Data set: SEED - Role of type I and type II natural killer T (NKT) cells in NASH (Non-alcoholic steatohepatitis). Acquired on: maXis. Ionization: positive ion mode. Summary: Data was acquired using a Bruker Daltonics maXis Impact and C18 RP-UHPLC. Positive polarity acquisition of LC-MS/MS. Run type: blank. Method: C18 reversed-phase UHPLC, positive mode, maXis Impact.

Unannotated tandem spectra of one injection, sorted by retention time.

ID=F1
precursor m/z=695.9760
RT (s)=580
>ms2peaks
mz:87.0447 | relInt:1.00
$$$$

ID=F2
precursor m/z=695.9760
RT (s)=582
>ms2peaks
mz:87.0449 | relInt:1.00
mz:88.0488 | relInt:0.17
mz:203.1239 | relInt:0.21
mz:582.7377 | relInt:0.15
mz:675.4626 | relInt:0.17
mz:675.9641 | relInt:0.19
$$$$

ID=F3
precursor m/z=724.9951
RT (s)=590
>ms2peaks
mz:87.0473 | relInt:1.00
mz:200.1235 | relInt:0.13
mz:203.1269 | relInt:0.15
mz:417.2439 | relInt:0.15
mz:704.4674 | relInt:0.19
mz:707.4592 | relInt:0.11
$$$$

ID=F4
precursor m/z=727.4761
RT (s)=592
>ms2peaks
mz:87.0450 | relInt:0.17
mz:145.0852 | relInt:0.04
mz:203.1279 | relInt:0.04
mz:261.1654 | relInt:0.03
mz:704.4695 | relInt:0.04
mz:704.9798 | relInt:0.03
mz:724.8088 | relInt:0.04
mz:725.8187 | relInt:0.03
mz:727.4709 | relInt:1.00
$$$$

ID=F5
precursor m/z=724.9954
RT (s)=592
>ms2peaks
mz:87.0452 | relInt:1.00
mz:88.0477 | relInt:0.16
mz:117.0899 | relInt:0.36
mz:203.1254 | relInt:0.24
mz:704.4662 | relInt:0.21
$$$$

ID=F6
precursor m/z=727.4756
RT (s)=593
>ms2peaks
mz:87.0458 | relInt:0.23
mz:417.2435 | relInt:0.04
mz:704.4824 | relInt:0.04
mz:724.8251 | relInt:0.04
mz:725.1448 | relInt:0.05
mz:725.4914 | relInt:0.04
mz:727.4728 | relInt:1.00
$$$$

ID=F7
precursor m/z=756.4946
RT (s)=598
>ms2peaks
mz:87.0461 | relInt:0.20
mz:203.1283 | relInt:0.13
mz:319.2123 | relInt:0.04
mz:418.3235 | relInt:0.04
mz:756.4968 | relInt:1.00
$$$$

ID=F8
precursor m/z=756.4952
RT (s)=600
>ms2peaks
mz:87.0460 | relInt:0.24
mz:200.1225 | relInt:0.03
mz:203.1286 | relInt:0.04
mz:204.1337 | relInt:0.03
mz:261.1660 | relInt:0.04
mz:733.4868 | relInt:0.04
mz:756.4974 | relInt:1.00
$$$$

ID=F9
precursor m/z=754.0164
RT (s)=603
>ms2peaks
mz:87.0454 | relInt:1.00
mz:90.9769 | relInt:0.10
mz:117.0919 | relInt:0.17
mz:145.0848 | relInt:0.11
mz:175.1339 | relInt:0.10
mz:203.1262 | relInt:0.21
mz:261.1659 | relInt:0.10
mz:707.4576 | relInt:0.12
mz:733.5029 | relInt:0.10
$$$$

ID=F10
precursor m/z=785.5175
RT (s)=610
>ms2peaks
mz:87.0455 | relInt:0.18
mz:88.0496 | relInt:0.03
mz:203.1298 | relInt:0.09
mz:261.1708 | relInt:0.03
mz:782.8404 | relInt:0.03
mz:783.0396 | relInt:0.03
mz:783.1731 | relInt:0.03
mz:785.5164 | relInt:1.00
$$$$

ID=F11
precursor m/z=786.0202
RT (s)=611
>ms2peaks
mz:87.0453 | relInt:0.20
mz:88.0472 | relInt:0.03
mz:203.1273 | relInt:0.03
mz:204.1337 | relInt:0.03
mz:359.2040 | relInt:0.03
mz:762.5092 | relInt:0.05
mz:763.0210 | relInt:0.04
mz:763.5189 | relInt:0.04
mz:783.1865 | relInt:0.03
mz:783.5339 | relInt:0.03
mz:786.0199 | relInt:1.00
$$$$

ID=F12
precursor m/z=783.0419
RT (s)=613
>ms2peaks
mz:81.0344 | relInt:0.11
mz:87.0458 | relInt:1.00
mz:203.1286 | relInt:0.22
mz:216.9215 | relInt:0.09
mz:358.0624 | relInt:0.11
mz:417.2461 | relInt:0.18
mz:649.4131 | relInt:0.10
mz:780.5246 | relInt:0.09
mz:781.1891 | relInt:0.47
$$$$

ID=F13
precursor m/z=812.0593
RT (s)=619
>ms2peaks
mz:87.0456 | relInt:1.00
mz:117.0902 | relInt:0.09
mz:203.1248 | relInt:0.22
mz:261.1690 | relInt:0.11
mz:812.0499 | relInt:0.12
$$$$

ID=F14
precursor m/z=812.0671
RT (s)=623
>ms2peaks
mz:87.0453 | relInt:1.00
mz:117.0930 | relInt:0.14
mz:145.0837 | relInt:0.12
mz:203.1289 | relInt:0.47
mz:704.6423 | relInt:0.11
mz:791.5178 | relInt:0.13
$$$$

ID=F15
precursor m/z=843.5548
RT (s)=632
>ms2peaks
mz:87.0445 | relInt:0.22
mz:200.1217 | relInt:0.06
mz:203.1271 | relInt:0.10
mz:226.9506 | relInt:0.04
mz:258.1669 | relInt:0.03
mz:261.1660 | relInt:0.03
mz:841.0825 | relInt:0.04
mz:841.5914 | relInt:0.05
mz:843.5589 | relInt:1.00
$$$$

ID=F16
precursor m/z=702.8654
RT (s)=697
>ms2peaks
mz:90.9786 | relInt:0.10
mz:158.9648 | relInt:0.35
mz:226.9517 | relInt:1.00
mz:227.9515 | relInt:0.05
mz:243.9431 | relInt:0.05
mz:294.9460 | relInt:0.05
mz:298.9731 | relInt:0.05
mz:362.9225 | relInt:0.07
$$$$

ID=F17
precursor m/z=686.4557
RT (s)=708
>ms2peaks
mz:87.0463 | relInt:0.14
mz:158.9641 | relInt:0.05
mz:162.9969 | relInt:0.05
mz:216.9217 | relInt:0.07
mz:226.9513 | relInt:0.12
mz:243.9410 | relInt:0.04
mz:258.1606 | relInt:0.04
mz:417.2500 | relInt:0.04
mz:671.1233 | relInt:0.05
mz:671.4463 | relInt:0.05
mz:686.4559 | relInt:1.00
$$$$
